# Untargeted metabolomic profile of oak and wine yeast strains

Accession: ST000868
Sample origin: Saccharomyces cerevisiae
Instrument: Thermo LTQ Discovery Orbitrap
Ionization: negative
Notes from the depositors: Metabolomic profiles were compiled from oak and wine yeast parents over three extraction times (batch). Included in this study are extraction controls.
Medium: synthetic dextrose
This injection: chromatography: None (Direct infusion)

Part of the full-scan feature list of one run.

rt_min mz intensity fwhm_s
0.59 326.590 2.1e5 5
0.59 163.862 9.4e4 5
0.59 163.851 7.1e4 11
0.59 163.976 4.3e4 4
0.59 115.077 3.3e4 3
0.60 655.687 2.7e5 4
0.60 163.838 9.9e4 7
0.60 163.824 9.4e4 6
0.60 72.818 5.9e4 11
0.60 679.596 5.1e4 4
0.60 91.040 3.7e4 11
0.61 655.761 2.2e5 3
0.62 326.569 7.0e4 5
0.62 163.778 4.2e4 8
0.62 485.881 4.2e4 2
0.62 72.757 2.2e4 2
0.63 654.944 1.8e5 3
0.63 163.768 9.4e4 2
0.63 163.797 8.9e4 5
0.63 163.786 8.4e4 4
0.63 72.795 6.5e4 2
0.63 72.792 5.9e4 2
0.63 72.797 5.8e4 5
0.63 72.780 5.7e4 3
0.63 163.762 5.4e4 3
0.63 785.354 5.2e4 5
0.64 655.183 3.0e5 3
0.64 655.039 2.3e5 3
0.64 163.817 1.1e5 2
0.64 72.804 8.4e4 2
0.64 163.801 7.4e4 3
0.64 72.800 7.2e4 9
0.64 72.802 6.4e4 7
0.64 163.771 6.1e4 4
0.64 143.035 5.2e4 8
0.64 163.752 5.1e4 3
0.64 163.736 3.9e4 5
0.64 72.785 3.8e4 5
0.64 163.793 3.3e4 2
0.64 72.802 3.2e4 2
0.64 163.810 7.3e4 6
0.64 83.014 4.6e4 7
0.64 97.030 2.4e4 5
0.65 72.873 3.6e4 6
0.65 143.108 3.3e4 3
0.66 655.780 2.8e5 4
0.66 656.020 1.3e5 2
0.66 163.989 3.2e4 2
0.67 655.669 4.4e5 2
0.67 163.940 8.3e4 3
0.68 163.902 1.1e5 3
0.68 163.958 8.4e4 4
0.68 72.870 4.9e4 3
0.68 655.358 4.9e5 4
0.68 163.845 9.3e4 11
0.68 72.805 5.9e4 8
0.68 81.651 1.9e4 4
0.69 163.826 5.4e4 3
0.69 679.606 4.7e4 6
0.70 655.057 2.1e5 5
0.70 72.808 8.0e4 2
0.70 87.009 3.6e4 6
0.70 326.653 3.5e4 2
0.71 655.171 1.7e5 3
0.71 654.791 8.0e4 4
0.71 72.824 6.6e4 5
0.71 326.575 3.8e4 4
0.72 72.812 7.4e4 3
0.72 782.299 2.4e4 4
